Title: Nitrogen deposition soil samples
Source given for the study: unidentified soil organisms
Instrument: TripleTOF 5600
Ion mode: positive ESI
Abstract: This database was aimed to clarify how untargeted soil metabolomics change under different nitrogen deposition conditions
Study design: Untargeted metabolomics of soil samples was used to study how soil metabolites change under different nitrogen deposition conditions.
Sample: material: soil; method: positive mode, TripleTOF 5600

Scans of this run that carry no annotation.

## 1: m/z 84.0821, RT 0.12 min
**5-30%** 43.057, 41.050
**above 30% of base peak** 42.037, 41.042

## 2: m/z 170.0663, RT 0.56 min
**5-30%** 129.020, 111.012, 82.017, 69.983, 67.019, 66.020
**above 30% of base peak** 110.009, 86.993, 68.984

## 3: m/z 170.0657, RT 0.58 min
**5-30%** 111.010, 110.010, 87.963, 69.983, 67.021, 66.019, 56.969
**above 30% of base peak** 86.993, 68.983

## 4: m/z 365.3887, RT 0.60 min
**5-30%** 158.930, 84.960
**above 30% of base peak** 344.872, 214.919, 170.927, 140.916

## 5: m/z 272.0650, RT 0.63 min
**5-30%** 261.035, 243.017, 201.002, 182.995, 146.020, 140.986, 127.039, 97.028, 84.960, 68.966
**above 30% of base peak** 170.994, 158.995, 110.974, 98.977, 94.977, 85.030, 69.035, 61.026

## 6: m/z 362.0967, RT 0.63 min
**5-30%** 321.043, 243.015, 231.019, 219.012, 201.004, 182.034, 170.995, 146.024, 110.976
**above 30% of base peak** 362.096, 281.072, 272.069, 261.025, 191.038, 182.996, 158.998, 98.975, 85.028

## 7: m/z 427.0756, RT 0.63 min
**5-30%** 399.073, 321.049, 279.041, 247.051, 170.998, 144.981, 143.001, 140.984, 124.993, 110.976
**above 30% of base peak** 427.077, 381.073, 261.029, 243.017, 201.008, 182.997, 158.996, 98.975

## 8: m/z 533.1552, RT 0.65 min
**5-30%** 441.089, 381.069, 321.053, 272.065, 261.026, 243.017, 219.018, 201.009, 200.043, 191.038, 182.033, 170.998, 158.997, 85.029
**above 30% of base peak** 362.096, 281.070

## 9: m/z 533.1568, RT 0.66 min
**below 5%** 145.048
**5-30%** 533.156, 441.096, 381.070, 272.066, 261.027, 243.018, 219.017, 200.045, 191.039, 182.033, 170.996, 158.997, 85.029
**above 30% of base peak** 362.097, 281.069

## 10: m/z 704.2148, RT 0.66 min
**below 5%** 443.125, 321.043, 182.032
**5-30%** 533.655, 515.125, 381.069, 362.153, 361.159, 272.061, 261.027, 191.038
**above 30% of base peak** 533.154, 362.096, 281.071

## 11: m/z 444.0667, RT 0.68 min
**below 5%** 219.017
**5-30%** 381.072, 321.048, 282.012, 263.999, 201.006, 170.996, 152.987, 143.001, 140.986, 124.993, 110.975
**above 30% of base peak** 444.066, 261.027, 243.017, 182.996, 158.996, 98.976

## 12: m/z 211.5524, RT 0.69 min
**below 5%** 82.981
**5-30%** 201.004, 170.997, 158.996, 124.992, 110.975, 101.012, 97.027, 73.030, 71.953, 69.035, 68.966, 56.968, 45.036, 43.022
**above 30% of base peak** 98.976

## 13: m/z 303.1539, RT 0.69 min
**below 5%** 101.949
**5-30%** 176.068, 98.976, 71.048, 55.059
**above 30% of base peak** 303.154, 250.105, 116.071, 99.044, 98.062

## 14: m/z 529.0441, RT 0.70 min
**below 5%** 444.041
**5-30%** 466.029, 444.085, 444.072, 346.010, 285.983, 261.029, 243.973, 187.036, 183.951
**above 30% of base peak** 466.053, 365.101

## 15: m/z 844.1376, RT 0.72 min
**5-30%** 844.129, 745.174, 502.026, 466.028, 365.112, 346.002, 163.060, 145.054, 145.043, 85.027
**above 30% of base peak** 502.012, 466.051, 365.099

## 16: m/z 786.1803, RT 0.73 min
**below 5%** 441.088
**5-30%** 723.164, 381.061, 321.049, 282.013, 261.028
**above 30% of base peak** 786.183, 444.067

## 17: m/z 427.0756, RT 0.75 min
**5-30%** 321.043, 200.999, 170.995, 142.999, 140.982
**above 30% of base peak** 381.071, 261.037, 243.017, 182.993, 158.999, 98.976

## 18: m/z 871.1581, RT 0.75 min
**below 5%** 527.167
**5-30%** 808.182, 529.057, 529.039, 529.011, 466.026
**above 30% of base peak** 871.149, 808.140, 466.045, 365.114

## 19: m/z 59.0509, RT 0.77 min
**5-30%** 59.050, 42.012
**above 30% of base peak** 43.020

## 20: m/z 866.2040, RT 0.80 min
**5-30%** 786.146, 444.096, 444.047, 325.107, 163.051
**above 30% of base peak** 786.190, 444.066

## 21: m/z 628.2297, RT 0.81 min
**5-30%** 565.136, 565.104, 444.077, 370.019, 365.129, 365.096, 269.090, 127.043, 124.061, 106.047, 97.032, 85.027
**above 30% of base peak** 360.155, 325.116, 286.115, 180.081, 163.060, 145.051

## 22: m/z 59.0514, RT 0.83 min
**5-30%** 59.050, 44.029, 42.013
**above 30% of base peak** 43.021

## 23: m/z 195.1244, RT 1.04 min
**5-30%** 130.984, 130.969, 114.988, 114.952, 89.064, 72.940, 56.971, 45.037
**above 30% of base peak** 163.039, 158.979, 130.928, 112.973, 84.960

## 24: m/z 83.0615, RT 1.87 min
**below 5%** 47.021, 41.042
**5-30%** 55.057
**above 30% of base peak** 42.037

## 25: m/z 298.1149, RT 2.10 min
**below 5%** 87.042, 75.029, 61.008
**5-30%** 267.091, 266.008, 238.087, 208.081, 177.044, 164.060, 124.051, 122.033, 56.966
**above 30% of base peak** 298.114, 282.055, 266.092, 194.066, 136.062

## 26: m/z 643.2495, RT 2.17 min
**5-30%** 625.220, 589.223, 589.204, 490.204, 436.147, 436.130, 424.139, 394.133, 303.084, 148.077
**above 30% of base peak** 625.246, 607.224, 571.204, 490.170, 472.167, 460.160, 454.150, 442.147

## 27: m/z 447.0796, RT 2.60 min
**below 5%** 401.071
**5-30%** 223.062, 207.032, 190.970, 147.069
**above 30% of base peak** 402.017, 322.058, 132.101

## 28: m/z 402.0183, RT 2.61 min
**5-30%** 322.058
**above 30% of base peak** 402.016, 132.102

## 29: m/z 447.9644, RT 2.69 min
**below 5%** 194.121, 59.075
**5-30%** 395.169, 368.013, 367.010, 367.000, 236.919
**above 30% of base peak** 447.964, 132.101

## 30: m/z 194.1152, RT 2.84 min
**below 5%** 120.082, 80.049
**5-30%** 150.032, 106.065, 104.052, 101.950, 87.045, 77.041, 74.936, 72.937, 43.022
**above 30% of base peak** 194.113

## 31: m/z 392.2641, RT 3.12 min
**below 5%** 306.248, 149.020
**5-30%** 306.230
**above 30% of base peak** 392.267, 87.045

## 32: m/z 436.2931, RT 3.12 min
**below 5%** 350.253, 239.087, 149.031, 46.069
**5-30%** 350.267, 43.020
**above 30% of base peak** 436.288, 87.044

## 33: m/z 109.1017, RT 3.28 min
**5-30%** 94.081, 91.053, 80.066, 65.041, 55.059, 43.058
**above 30% of base peak** 81.072, 79.054, 77.039, 67.056, 53.043, 51.026, 41.045

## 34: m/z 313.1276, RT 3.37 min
**5-30%** 298.080, 295.086, 283.069, 281.088, 281.070, 268.039, 267.093, 253.071, 239.108, 213.072, 176.881, 137.098, 123.080, 105.069, 95.087
**above 30% of base peak** 283.059, 149.024, 91.055

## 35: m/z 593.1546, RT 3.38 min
**5-30%** 575.180, 281.057, 281.050, 221.081, 147.063, 73.049
**above 30% of base peak** 355.068, 266.997

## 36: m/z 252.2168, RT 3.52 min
**5-30%** 189.975, 188.969, 172.990, 115.955, 114.951, 89.061, 84.960, 73.032
**above 30% of base peak** 205.998, 46.068

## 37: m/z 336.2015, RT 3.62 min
**below 5%** 255.138
**5-30%** 204.981, 130.064, 84.962
**above 30% of base peak** 46.068

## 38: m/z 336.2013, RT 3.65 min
**below 5%** 69.034
**5-30%** 319.117, 318.254, 160.074, 156.892, 145.053, 130.891, 130.159
**above 30% of base peak** 46.068

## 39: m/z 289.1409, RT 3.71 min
**above 30% of base peak** 187.029

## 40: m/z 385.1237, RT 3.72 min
**below 5%** 137.062
**5-30%** 339.146, 231.079, 211.061, 111.047
**above 30% of base peak** 385.119, 367.119, 313.063

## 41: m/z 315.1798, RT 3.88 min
**below 5%** 211.102, 69.075
**5-30%** 255.111, 211.070, 165.068, 101.949, 84.962, 74.102
**above 30% of base peak** 315.183

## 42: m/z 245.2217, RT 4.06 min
**5-30%** 200.170, 155.994, 155.009, 147.118, 116.966, 115.045, 115.039, 105.068, 102.948, 95.085, 91.053, 87.044, 81.070, 55.936
**above 30% of base peak** 128.951, 113.964, 72.938, 46.068

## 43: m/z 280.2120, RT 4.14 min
**5-30%** 122.030, 121.028, 93.036, 65.040, 57.070
**above 30% of base peak** 150.027, 149.024, 46.068

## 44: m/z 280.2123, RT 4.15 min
**5-30%** 121.028, 57.073
**above 30% of base peak** 150.027, 149.023, 46.068

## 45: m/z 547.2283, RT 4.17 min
**5-30%** 319.144, 171.133
**above 30% of base peak** 547.222, 301.112, 301.099

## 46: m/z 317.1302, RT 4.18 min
**above 30% of base peak** 227.144, 105.070, 95.091, 84.959

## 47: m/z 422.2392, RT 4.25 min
**5-30%** 111.083, 95.084
**above 30% of base peak** 291.150, 259.113, 69.035, 46.069

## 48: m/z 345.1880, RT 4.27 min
**5-30%** 131.084, 85.065
**above 30% of base peak** 155.073

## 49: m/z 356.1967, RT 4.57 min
**5-30%** 293.226, 147.117, 95.087, 74.049
**above 30% of base peak** 339.236, 283.173, 267.997, 250.963, 249.180, 161.095, 89.061, 73.048, 73.028, 46.067, 45.038

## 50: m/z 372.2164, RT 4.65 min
**below 5%** 282.053, 191.058, 176.068, 98.984, 93.070
**5-30%** 356.069, 355.104, 268.000, 266.999, 266.018, 251.966, 250.971, 163.063, 74.050, 73.047
**above 30% of base peak** 372.215, 206.081

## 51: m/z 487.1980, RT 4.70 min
**below 5%** 235.097
**5-30%** 339.082, 292.116, 261.081, 245.151, 191.035, 163.081, 163.039, 131.045
**above 30% of base peak** 487.198, 411.144, 393.128, 161.059

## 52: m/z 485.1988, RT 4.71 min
**below 5%** 385.131, 381.182, 295.049, 281.104, 237.169, 213.075, 209.073, 195.060, 101.060, 95.048
**5-30%** 381.142, 299.109, 295.117
**above 30% of base peak** 485.194

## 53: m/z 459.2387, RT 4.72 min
**5-30%** 441.232, 423.222, 395.232, 385.155, 299.086, 296.068, 279.073, 177.049, 171.114, 165.053, 161.060, 149.062
**above 30% of base peak** 441.215, 385.167, 367.155, 311.095, 221.115, 191.104

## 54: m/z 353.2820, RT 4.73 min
**5-30%** 273.181, 105.070, 95.091, 91.055
**above 30% of base peak** 291.212, 121.065, 107.085, 107.047

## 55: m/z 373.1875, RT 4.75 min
**5-30%** 310.234, 275.196, 255.128, 251.966, 227.128, 183.098, 173.092, 128.061, 111.044, 105.069, 83.050, 55.056
**above 30% of base peak** 357.069, 292.225, 268.995, 173.080, 155.070, 73.046

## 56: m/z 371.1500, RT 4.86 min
**below 5%** 149.043
**5-30%** 371.145, 343.145, 281.049, 278.981, 265.021, 248.991, 219.102, 191.107, 161.057, 151.038, 147.062, 137.061
**above 30% of base peak** 355.072, 266.999, 250.966, 123.044, 73.048

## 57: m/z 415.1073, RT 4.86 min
**below 5%** 107.085, 105.031
**5-30%** 369.134, 309.039, 281.084, 281.077, 265.051, 239.044, 189.020, 169.110, 161.060, 137.056, 73.048
**above 30% of base peak** 369.106, 295.069

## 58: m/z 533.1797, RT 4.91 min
**below 5%** 306.083, 261.080, 67.055
**5-30%** 289.081, 257.060, 177.054, 161.060
**above 30% of base peak** 339.119, 321.120, 307.107, 307.086

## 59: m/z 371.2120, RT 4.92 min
**below 5%** 151.041, 149.053, 133.010
**5-30%** 353.138, 323.097, 289.063, 281.063, 281.052, 261.106, 250.964, 123.044, 119.087, 93.071, 45.019
**above 30% of base peak** 371.213, 355.066, 267.000, 73.047

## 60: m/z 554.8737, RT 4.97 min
**5-30%** 540.882, 538.344, 397.296, 337.166, 227.170, 226.155, 213.160, 155.120, 129.103, 84.080, 72.083
**above 30% of base peak** 554.878, 546.370, 498.323, 230.150, 185.168, 157.128, 86.095

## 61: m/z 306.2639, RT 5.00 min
**below 5%** 72.083, 45.036
**5-30%** 258.243, 166.109, 162.109, 132.101
**above 30% of base peak** 306.263, 214.211, 88.076

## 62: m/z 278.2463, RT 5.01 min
**below 5%** 135.116, 131.090, 121.104
**5-30%** 261.224, 149.023, 95.085, 89.063, 81.069, 55.020
**above 30% of base peak** 99.044

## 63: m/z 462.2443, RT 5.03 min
**below 5%** 359.118
**5-30%** 353.163, 349.174, 201.054, 179.040, 175.115, 151.083, 133.069, 105.070
**above 30% of base peak** 427.217, 353.137, 335.128, 201.124

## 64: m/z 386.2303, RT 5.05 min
**below 5%** 253.052, 215.066, 191.061, 163.107, 151.115, 148.047, 147.043, 137.060
**5-30%** 368.118, 341.091, 232.070, 176.071
**above 30% of base peak** 386.236, 206.081

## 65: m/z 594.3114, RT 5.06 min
**below 5%** 463.205, 345.041, 291.140, 147.044, 111.080, 69.034, 46.072, 46.068
**5-30%** 549.278, 463.225, 402.097, 356.071, 355.074, 345.154, 267.996, 155.070
**above 30% of base peak** 594.314

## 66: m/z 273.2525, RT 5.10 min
**5-30%** 237.130, 193.160, 192.187, 181.067, 175.150, 111.080, 97.103, 95.085, 91.059, 69.073, 43.020
**above 30% of base peak** 228.203, 151.144, 109.100, 107.088, 84.960, 81.072, 46.069

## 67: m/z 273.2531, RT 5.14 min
**5-30%** 140.916, 133.102, 111.072, 109.099, 98.976, 95.085, 91.056, 81.074, 67.054, 55.937
**above 30% of base peak** 228.199, 193.161, 175.148, 147.116, 84.960, 46.068

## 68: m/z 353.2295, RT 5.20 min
**below 5%** 145.105, 79.056, 77.045, 55.018
**5-30%** 317.191, 290.204, 80.055
**above 30% of base peak** 353.228

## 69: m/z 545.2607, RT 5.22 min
**5-30%** 383.119, 345.159, 236.168, 155.079, 83.051
**above 30% of base peak** 527.195, 429.144, 173.082, 155.066, 111.047

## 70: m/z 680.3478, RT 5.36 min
**below 5%** 336.254, 46.069
**5-30%** 635.281, 419.133, 352.240, 349.180, 339.126, 296.258, 241.100, 205.117, 177.059, 155.073, 69.033
**above 30% of base peak** 680.356

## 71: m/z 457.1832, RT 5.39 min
**5-30%** 439.310, 421.341, 411.170, 378.261, 279.126, 178.064, 137.059
**above 30% of base peak** 457.180, 421.234, 355.119, 337.101, 327.121, 323.089, 231.067, 203.069, 199.035, 153.017, 151.039

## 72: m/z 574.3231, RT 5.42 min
**below 5%** 552.832, 552.304, 410.165
**5-30%** 565.806, 565.780, 544.299, 521.329
**above 30% of base peak** 574.319

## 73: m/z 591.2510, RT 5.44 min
**5-30%** 573.240, 545.091, 409.149, 398.164, 278.113, 271.078, 241.072, 196.066, 141.039, 136.035, 121.066, 105.071, 69.033
**above 30% of base peak** 338.133, 278.100, 229.064, 218.080, 158.050

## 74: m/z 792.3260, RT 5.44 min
**below 5%** 281.098, 269.126
**5-30%** 406.209, 406.152, 405.208, 404.207, 346.121, 286.095, 268.125, 267.122, 147.064, 122.068, 121.065, 106.073
**above 30% of base peak** 389.185, 388.182, 387.179, 105.070
